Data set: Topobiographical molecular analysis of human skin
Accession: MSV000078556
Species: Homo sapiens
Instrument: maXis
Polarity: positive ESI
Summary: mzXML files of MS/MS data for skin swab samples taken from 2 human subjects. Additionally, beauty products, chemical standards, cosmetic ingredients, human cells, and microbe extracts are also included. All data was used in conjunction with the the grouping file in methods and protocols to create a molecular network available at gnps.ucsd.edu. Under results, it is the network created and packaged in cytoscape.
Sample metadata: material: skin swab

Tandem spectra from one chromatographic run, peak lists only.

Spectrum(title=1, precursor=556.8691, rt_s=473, productMz=[107.960,119.045,229.141,283.257,311.293,312.296,313.309,365.161,374.078,395.218,448.831,457.282,531.854,545.350,545.872,546.383,547.911,548.354,548.863,554.390,554.893,556.868], abundance=[6,8,7,13,100,24,12,6,7,6,7,7,6,6,29,11,7,21,11,59,34,83])

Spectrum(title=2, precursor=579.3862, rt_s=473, productMz=[133.077,283.173,311.293,312.295,315.701,341.188,347.163,368.294,397.308,473.316,481.260,492.367,505.258,556.836,567.882,568.888,574.673,576.401,576.844,576.909,577.403,579.381], abundance=[8,8,100,40,11,8,8,8,10,10,12,10,8,8,32,15,8,31,8,43,41,55])

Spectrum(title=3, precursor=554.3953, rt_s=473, productMz=[95.083,133.086,173.086,279.166,311.295,312.298,313.300,328.196,347.161,371.102,381.323,428.252,451.294,528.992,545.875,546.381,546.883,548.352,548.852,551.385,552.117,554.390], abundance=[5,5,4,5,100,24,8,5,5,5,5,5,5,5,12,19,6,18,22,5,5,58])

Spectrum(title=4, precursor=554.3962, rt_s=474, productMz=[122.064,133.086,141.116,177.113,273.978,311.294,312.297,340.171,363.237,433.286,471.795,540.999,545.874,546.375,546.885,547.827,548.356,548.854,549.360,551.372,552.033,554.388], abundance=[4,4,4,5,3,52,22,4,3,4,4,3,22,28,17,3,15,20,4,4,4,100])

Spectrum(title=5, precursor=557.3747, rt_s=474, productMz=[98.100,141.158,149.134,230.111,311.293,312.295,313.268,318.164,349.170,419.253,437.334,449.323,475.234,545.875,546.379,547.387,548.354,548.854,554.389,554.888,555.392,557.367], abundance=[11,8,9,9,100,44,9,9,9,9,9,8,9,9,13,8,22,11,37,40,23,59])

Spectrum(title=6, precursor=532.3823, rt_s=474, productMz=[99.043,100.044,111.046,133.087,311.293,312.300,313.276,313.299,326.139,385.246,435.204,475.416,515.401,516.378,523.863,524.359,526.344,526.843,529.337,529.373,530.394,532.377], abundance=[7,7,8,8,99,28,12,9,8,8,8,8,15,8,47,36,59,25,9,9,13,100])

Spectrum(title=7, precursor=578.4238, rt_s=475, productMz=[133.086,134.092,155.075,207.205,275.207,311.293,312.297,312.343,340.223,373.321,375.128,446.840,569.905,570.407,570.921,572.373,572.884,574.439,575.359,576.401,576.905,578.418], abundance=[9,7,5,5,6,69,25,6,5,5,5,6,13,17,15,5,11,5,14,9,5,100])

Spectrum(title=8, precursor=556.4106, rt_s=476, productMz=[133.086,140.946,171.140,219.044,226.953,229.165,265.168,302.063,311.293,312.296,371.268,379.721,417.174,457.328,539.414,547.502,547.891,548.392,548.891,550.367,550.877,556.404], abundance=[7,4,4,4,4,4,4,4,100,17,4,4,4,4,6,4,33,14,9,10,8,72])

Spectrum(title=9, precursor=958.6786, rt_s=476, productMz=[99.043,104.105,125.060,133.083,151.100,153.127,167.102,182.091,309.272,311.294,312.298,321.930,357.196,426.961,481.945,617.133,621.477,679.381,685.393,941.643,942.642,958.667], abundance=[3,3,8,7,3,3,3,3,5,90,37,4,3,3,3,3,3,3,4,11,4,100])

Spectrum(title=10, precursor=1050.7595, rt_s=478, productMz=[95.086,133.083,217.088,296.204,311.294,312.297,365.132,461.308,482.247,551.393,714.155,809.929,831.406,864.620,914.022,919.601,965.632,1030.678,1046.714,1047.728,1050.747], abundance=[8,7,7,10,100,24,7,8,8,7,7,9,7,8,8,10,7,7,6,11,95])

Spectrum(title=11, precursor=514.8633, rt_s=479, productMz=[182.077,221.138,295.896,311.293,312.299,313.309,313.352,377.212,381.272,397.212,470.220,497.381,503.866,504.367,504.865,506.341,506.843,507.350,512.378,512.877,512.964,513.333], abundance=[4,6,4,100,25,5,5,4,4,5,4,4,26,22,4,17,15,7,30,20,5,7])

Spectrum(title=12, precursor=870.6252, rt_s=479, productMz=[93.068,111.043,115.079,116.025,129.052,177.111,199.101,283.255,311.293,312.297,313.296,442.250,443.380,446.277,496.868,562.343,719.696,823.616,853.593,854.585,855.640,870.613], abundance=[4,4,3,3,4,4,3,3,79,19,7,3,4,4,4,4,3,4,16,8,3,100])

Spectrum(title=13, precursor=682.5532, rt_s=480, productMz=[107.968,111.114,133.086,177.114,193.080,210.112,221.141,243.157,265.158,295.294,326.315,339.328,339.361,384.353,411.230,474.814,475.247,543.253,665.517,666.523,679.487,682.545], abundance=[5,5,4,5,6,4,4,6,5,5,5,10,5,7,5,5,5,5,40,13,7,100])

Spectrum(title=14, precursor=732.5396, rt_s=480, productMz=[115.111,161.106,174.149,175.134,179.183,233.180,299.064,470.280,651.079,664.659,711.555,712.535,728.384,728.605,729.194,729.538,729.569,730.462,730.870,732.531], abundance=[19,16,15,31,17,17,15,15,19,15,21,15,15,9,14,12,29,23,14,100])

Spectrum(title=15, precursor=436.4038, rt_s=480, productMz=[104.077,133.084,151.095,152.113,155.176,176.981,177.111,178.115,193.140,195.122,196.129,225.257,291.188,311.296,313.307,339.171,346.841,391.345,419.374,420.375,422.374,434.255], abundance=[5,15,7,5,4,4,6,4,5,59,5,8,5,4,8,5,4,4,100,38,5,5])

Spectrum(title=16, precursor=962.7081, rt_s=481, productMz=[115.111,133.086,275.207,309.281,311.294,312.297,313.302,314.296,485.285,529.286,603.884,683.380,698.372,840.546,922.004,945.673,958.539,962.696], abundance=[3,3,2,2,100,24,4,2,2,3,2,3,3,2,4,5,2,87])

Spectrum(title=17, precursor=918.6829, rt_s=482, productMz=[229.924,247.933,249.924,250.911,291.936,311.294,312.296,321.929,341.935,433.938,451.947,453.948,545.955,565.960,566.955,657.975,677.978,678.977,789.991,790.994,901.643,918.671], abundance=[7,14,7,10,7,100,30,22,6,6,7,12,12,23,6,10,40,7,57,7,10,87])

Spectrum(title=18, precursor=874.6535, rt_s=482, productMz=[97.099,133.084,135.040,142.935,309.199,311.294,311.806,312.295,313.306,397.339,443.373,505.427,524.334,595.336,596.292,788.548,857.610,858.619,874.644], abundance=[3,2,2,2,2,100,2,33,4,3,4,2,2,2,2,2,5,6,91])

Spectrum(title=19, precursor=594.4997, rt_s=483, productMz=[95.085,117.096,133.087,177.112,205.139,221.140,239.149,265.142,266.166,309.197,311.293,327.200,328.189,339.323,383.347,384.349,445.385,576.342,577.468,578.472,579.475,594.492], abundance=[6,4,12,20,8,6,5,4,5,5,5,20,6,4,13,5,5,5,100,34,9,83])

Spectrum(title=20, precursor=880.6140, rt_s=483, productMz=[291.226,311.295,312.296,313.306,317.951,336.959,353.312,372.802,478.264,543.286,595.336,596.309,627.638,744.478,787.181,829.292,858.568,859.635,876.641,877.665,878.649,880.605], abundance=[5,10,4,4,6,4,4,6,5,5,13,5,6,5,5,5,3,4,10,5,5,100])

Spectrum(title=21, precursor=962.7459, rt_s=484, productMz=[83.938,102.100,115.109,117.091,159.149,173.154,217.176,231.196,232.194,234.171,289.236,291.219,347.245,405.334,407.295,638.513,770.568,841.186,922.019,959.958,961.119,962.735], abundance=[2,2,4,4,2,13,2,4,5,2,6,2,2,2,2,2,2,2,2,2,2,100])

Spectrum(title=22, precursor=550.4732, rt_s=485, productMz=[125.133,133.086,134.090,175.097,177.112,178.114,195.124,221.136,265.162,283.174,284.171,295.299,339.327,340.329,384.353,445.381,471.368,490.419,533.440,534.442,535.443,550.468], abundance=[4,16,4,3,17,5,6,6,4,27,4,4,7,7,4,3,5,3,100,34,9,41])

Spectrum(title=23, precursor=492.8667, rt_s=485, productMz=[115.110,117.089,173.153,175.131,231.194,232.193,233.171,272.696,301.212,301.716,311.223,327.782,330.238,365.284,481.874,482.372,482.880,484.351,484.847,490.389,490.884,492.862], abundance=[13,42,22,15,15,12,21,17,14,16,12,21,19,13,36,22,15,57,50,20,23,100])

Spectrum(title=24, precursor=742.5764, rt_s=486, productMz=[172.145,173.154,177.113,185.135,214.175,221.135,243.170,258.905,270.223,270.727,309.190,309.237,311.294,312.300,313.304,347.270,521.424,723.561,725.534,726.548,727.549,739.040], abundance=[4,3,5,4,3,5,4,3,4,3,4,3,100,18,10,4,3,6,9,4,6,4])

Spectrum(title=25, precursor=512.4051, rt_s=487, productMz=[109.101,115.113,123.112,157.096,177.111,311.254,311.295,365.905,369.256,460.309,465.390,480.349,486.820,491.397,493.404,510.390,512.400], abundance=[15,19,16,19,14,22,29,14,17,18,17,18,15,14,24,13,100])

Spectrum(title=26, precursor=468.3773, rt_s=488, productMz=[127.148,237.116,238.087,239.144,257.123,275.260,283.260,285.276,313.285,352.219,365.126,403.169,407.344,424.327,425.016,431.384,449.391,450.376,453.352,465.372,466.390,468.373], abundance=[14,14,17,16,14,19,16,13,19,14,20,14,23,14,15,14,18,26,20,30,20,100])

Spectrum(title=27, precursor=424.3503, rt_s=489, productMz=[100.977,108.071,123.112,158.962,195.118,209.188,231.035,246.230,341.195,359.217,385.288,389.700,424.346], abundance=[15,17,17,14,17,15,17,16,19,19,29,18,100])

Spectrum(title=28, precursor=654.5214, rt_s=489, productMz=[133.085,177.115,223.203,227.141,284.275,310.795,311.293,312.294,313.302,337.108,371.284,378.165,505.356,617.435,637.491,638.486,639.500,651.531,652.438,652.557,652.968,654.515], abundance=[5,5,5,5,5,5,100,35,14,6,4,5,5,6,32,7,9,4,7,5,5,93])

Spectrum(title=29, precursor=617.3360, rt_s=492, productMz=[131.004,142.937,148.125,149.022,151.035,160.950,178.984,239.079,240.027,265.103,309.168,337.270,426.341,497.384,498.384,513.379,537.367,538.457,540.463,581.816,615.448,617.331], abundance=[2,5,2,2,3,2,2,2,2,2,2,2,2,10,2,4,2,8,2,2,17,100])

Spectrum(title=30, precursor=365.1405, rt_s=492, productMz=[108.086,142.173,163.066,179.088,189.008,227.162,243.105,271.198,285.278,331.265,343.852,360.254], abundance=[79,96,87,79,79,79,63,79,83,100,100,79])

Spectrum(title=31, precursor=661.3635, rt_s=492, productMz=[151.034,155.070,188.109,195.060,211.119,239.085,266.108,299.257,355.792,424.303,497.376,529.683,541.408,542.412,559.227,581.396,608.454,651.479,654.442,658.482,659.489,661.356], abundance=[7,7,7,10,9,14,7,7,14,9,8,7,28,11,7,11,7,17,7,11,16,100])

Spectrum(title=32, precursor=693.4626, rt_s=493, productMz=[159.121,161.096,164.078,186.124,227.132,241.214,243.157,255.119,296.252,297.225,311.284,314.275,345.424,370.201,377.153,497.267,535.298,551.281,606.026,691.437,691.501,693.453], abundance=[4,5,5,8,8,4,6,4,4,5,4,4,5,4,4,4,4,4,4,45,8,100])

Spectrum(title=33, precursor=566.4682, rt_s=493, productMz=[97.064,101.099,111.112,133.087,177.105,200.909,225.111,243.207,244.962,258.928,291.168,307.108,310.294,311.295,312.296,365.142,371.997,441.121,527.991,549.435,550.441,563.395], abundance=[7,7,6,6,7,7,7,7,7,6,7,8,8,100,32,7,7,8,9,33,12,8])

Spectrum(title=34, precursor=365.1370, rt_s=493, productMz=[110.004,123.116,158.971,159.116,184.892,363.313,365.135], abundance=[6,6,6,5,6,7,100])

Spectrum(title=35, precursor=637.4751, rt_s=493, productMz=[133.090,134.087,141.113,146.085,177.110,187.115,197.112,208.140,221.241,223.147,313.155,333.193,421.339,515.391,521.342,554.457,555.455,559.419,560.421,561.427,635.444,637.468], abundance=[6,6,9,6,5,8,6,5,5,6,5,6,6,7,5,22,17,100,37,5,7,26])

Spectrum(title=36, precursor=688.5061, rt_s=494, productMz=[97.103,125.096,139.115,153.085,227.127,228.133,379.244,397.220,398.221,415.231,416.232,483.366,484.373,485.373,559.405,653.463,654.460,671.469,684.549,685.548,686.455,686.497], abundance=[8,17,8,9,100,11,8,56,26,98,31,62,26,11,10,52,38,21,11,9,10,9])

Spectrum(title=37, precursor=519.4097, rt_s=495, productMz=[107.969,115.114,121.108,173.152,214.152,231.193,243.171,269.716,272.194,298.743,299.264,301.212,301.714,311.292,321.172,388.276,510.892,511.391,511.898,512.396,513.371,519.405], abundance=[9,22,9,58,11,16,13,11,16,11,9,12,16,18,21,13,100,72,30,19,52,85])

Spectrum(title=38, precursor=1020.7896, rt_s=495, productMz=[115.113,173.153,175.135,182.894,231.196,233.175,286.102,289.243,311.296,365.301,609.879,704.475,730.317,817.540,1003.763,1004.777,1016.962], abundance=[39,100,63,40,63,68,33,28,58,39,33,33,33,33,49,30,42])

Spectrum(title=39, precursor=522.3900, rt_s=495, productMz=[115.111,117.091,173.153,175.134,214.153,231.194,233.172,289.234,301.218,311.296,446.315,507.360,510.891,511.393,511.892,513.371,513.873,514.363,519.405,519.909,520.404,522.382], abundance=[26,16,44,21,24,23,19,29,23,17,20,17,81,100,23,59,51,29,75,52,32,83])

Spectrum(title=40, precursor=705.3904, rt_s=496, productMz=[135.100,225.049,239.089,283.268,309.125,323.845,337.106,365.132,404.405,405.709,454.759,481.369,541.398,585.437,586.437,587.474,591.335,605.457,625.483,633.755,694.448,705.381], abundance=[7,8,7,8,8,11,8,8,9,9,8,8,9,25,9,9,8,8,12,8,9,100])

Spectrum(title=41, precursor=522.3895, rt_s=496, productMz=[115.112,173.156,174.157,233.174,269.717,272.196,272.700,289.236,291.215,301.721,327.761,347.282,510.890,511.392,511.895,512.392,513.369,513.872,519.403,519.906,520.408,522.384], abundance=[25,28,10,15,15,13,11,12,14,17,14,12,70,59,24,17,65,40,55,40,17,100])

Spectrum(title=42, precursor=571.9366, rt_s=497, productMz=[133.088,151.112,184.111,187.096,189.054,226.252,262.275,297.303,341.346,425.323,439.829,506.174,528.274,540.005,552.449,555.804,562.914,563.409,563.935,566.897,569.436,571.930], abundance=[11,10,14,12,10,11,10,10,10,10,11,10,10,22,10,11,27,44,23,11,10,100])

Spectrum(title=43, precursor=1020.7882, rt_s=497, productMz=[114.066,115.112,117.093,159.138,173.155,175.135,231.198,232.195,289.231,291.215,307.251,335.174,347.270,349.267,507.349,510.652,549.457,706.508,854.164,881.481,1003.745,1020.775], abundance=[1,2,2,2,6,1,5,2,3,1,1,1,1,1,2,2,2,2,2,2,6,100])

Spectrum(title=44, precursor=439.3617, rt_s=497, productMz=[95.091,107.966,119.084,123.114,125.059,131.084,143.107,145.099,157.102,175.114,175.153,195.127,215.180,236.207,247.204,275.257,321.260,380.385,392.212,419.366,421.348,439.356], abundance=[7,8,7,8,8,7,7,9,8,7,8,7,7,7,7,7,7,9,8,8,10,100])

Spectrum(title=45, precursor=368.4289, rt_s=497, productMz=[117.961,151.153,185.888,366.138,366.286,366.400], abundance=[37,35,46,100,34,37])

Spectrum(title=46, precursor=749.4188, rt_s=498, productMz=[117.090,151.029,173.153,239.083,269.713,270.233,300.293,347.273,358.283,359.081,415.337,441.318,445.316,629.460,630.467,631.190,631.472,649.480,743.074,747.443,747.536,749.409], abundance=[11,5,11,8,7,7,6,6,7,6,7,6,6,10,12,7,7,8,7,7,7,100])

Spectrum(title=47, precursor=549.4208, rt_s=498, productMz=[102.066,125.096,142.093,177.111,227.124,245.139,247.235,263.084,341.304,385.363,401.340,459.248,511.387,539.494,540.903,541.401,541.915,542.012,542.396,543.378,543.880,549.416], abundance=[6,6,5,10,6,12,6,5,6,9,5,5,20,9,33,25,7,7,6,9,10,100])

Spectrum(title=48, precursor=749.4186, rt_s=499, productMz=[173.152,214.151,215.159,227.039,232.200,239.245,241.202,255.001,261.108,283.130,291.220,292.231,298.147,321.342,333.933,411.351,443.857,450.331,629.459,630.463,631.459,728.990], abundance=[23,19,18,15,15,15,18,17,16,19,21,19,15,19,17,15,16,20,100,27,26,20])

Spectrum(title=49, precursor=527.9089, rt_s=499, productMz=[102.066,133.086,146.093,229.143,230.154,336.257,339.287,393.245,395.239,402.253,493.392,510.375,518.892,519.392,519.892,520.399,521.363,521.874,524.856,525.288,525.859,527.904], abundance=[11,30,9,11,10,14,17,10,10,11,14,10,80,44,11,28,47,30,22,10,11,100])

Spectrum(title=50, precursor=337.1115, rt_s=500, productMz=[145.068,185.040,229.982,314.056,335.192], abundance=[100,91,95,86,86])

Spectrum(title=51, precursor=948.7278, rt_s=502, productMz=[95.084,133.084,140.071,184.889,292.187,297.320,311.300,312.301,505.834,514.386,533.381,534.379,629.448,833.379,931.700,941.143,945.671,946.696], abundance=[56,100,49,59,51,56,54,49,56,49,46,67,51,59,38,54,72,44])

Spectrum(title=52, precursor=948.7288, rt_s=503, productMz=[107.084,108.096,117.090,131.081,133.086,219.126,263.149,298.875,374.305,450.804,565.752,725.597,824.467,852.811,921.484,931.694,938.142,938.662,943.651,944.506,946.660,948.719], abundance=[7,7,9,7,7,8,8,8,9,9,7,7,7,7,7,11,7,10,7,8,10,100])

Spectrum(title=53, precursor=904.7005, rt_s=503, productMz=[133.090,175.127,200.861,309.283,317.143,331.272,654.391,887.656,888.675,904.688], abundance=[9,8,9,8,8,8,9,9,10,100])

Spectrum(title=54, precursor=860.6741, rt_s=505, productMz=[95.086,213.166,215.177,265.155,284.268,327.206,371.314,397.787,413.258,441.251,471.346,489.351,786.311,842.461,843.636,844.644,845.640,857.682,860.667], abundance=[4,4,3,3,3,6,4,5,4,3,4,5,4,4,22,4,2,3,100])

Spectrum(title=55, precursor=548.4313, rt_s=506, productMz=[115.113,171.010,173.154,214.178,233.177,270.230,272.194,298.740,308.245,330.737,356.778,413.268,536.992,539.502,539.912,540.415,540.917,542.391,542.470,542.890,543.400,548.426], abundance=[15,9,31,9,12,8,8,8,9,9,11,12,12,12,73,66,14,20,9,24,14,100])

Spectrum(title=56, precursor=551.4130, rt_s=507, productMz=[115.109,117.089,173.155,175.126,231.193,233.176,269.714,301.219,301.714,311.220,330.234,347.274,359.759,539.912,540.415,540.916,541.412,542.390,542.884,548.427,548.929,549.430], abundance=[20,29,61,15,31,13,31,17,13,13,19,14,15,62,90,42,22,48,64,80,100,64])

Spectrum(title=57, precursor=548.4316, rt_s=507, productMz=[115.111,117.091,173.153,174.157,214.154,231.196,232.197,269.716,270.220,272.700,298.741,301.218,327.757,328.257,429.275,539.912,540.414,540.916,541.420,542.391,542.891,548.425], abundance=[9,10,23,6,7,13,4,8,6,4,4,4,4,4,4,62,51,14,7,17,8,100])

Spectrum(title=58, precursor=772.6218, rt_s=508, productMz=[155.184,175.135,178.107,221.142,227.186,265.167,270.223,309.209,337.306,341.336,385.373,413.269,432.310,475.147,503.319,505.807,532.400,755.586,756.593,757.582,770.033,772.611], abundance=[5,7,5,5,4,5,6,5,5,5,6,7,5,5,5,5,5,29,11,9,5,100])

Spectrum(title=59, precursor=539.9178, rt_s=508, productMz=[115.113,117.091,173.152,174.156,175.136,214.156,231.193,233.176,241.196,243.177,269.719,270.219,272.194,273.163,289.242,291.212,298.740,299.240,327.758,328.761,347.272,539.913], abundance=[40,26,100,23,31,19,35,18,18,31,38,16,19,20,22,19,29,16,18,18,28,100])

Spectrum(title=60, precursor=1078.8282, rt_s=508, productMz=[102.062,117.093,173.154,231.197,287.216,347.271,354.818,405.309,609.339,708.492,954.038,1061.804,1078.818], abundance=[3,3,5,5,3,3,3,3,3,3,3,3,100])

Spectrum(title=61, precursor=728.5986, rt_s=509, productMz=[133.084,135.079,141.113,175.095,205.136,248.159,265.159,283.190,327.192,337.103,339.113,341.350,353.208,392.295,449.732,459.281,531.744,553.374,711.557,712.553,721.468,726.510], abundance=[39,23,24,24,23,24,31,22,25,59,27,28,22,27,22,35,31,25,100,31,33,23])

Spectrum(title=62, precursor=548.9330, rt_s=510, productMz=[115.111,117.091,173.154,175.132,231.195,233.174,243.174,269.718,270.219,298.740,301.219,327.762,347.274,539.498,539.912,540.413,540.916,541.418,542.393,542.895,543.392,548.928], abundance=[10,21,49,7,19,18,8,14,7,15,13,10,10,10,96,52,21,9,28,21,12,100])

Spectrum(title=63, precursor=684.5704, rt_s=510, productMz=[115.074,131.072,133.090,134.091,308.165,333.225,341.342,385.362,399.204,399.296,429.393,545.271,561.363,602.381,635.232,667.531,667.645,668.536,681.541,682.497,682.538,684.561], abundance=[6,5,5,5,5,5,9,6,5,5,5,6,7,5,5,25,5,14,6,7,5,100])
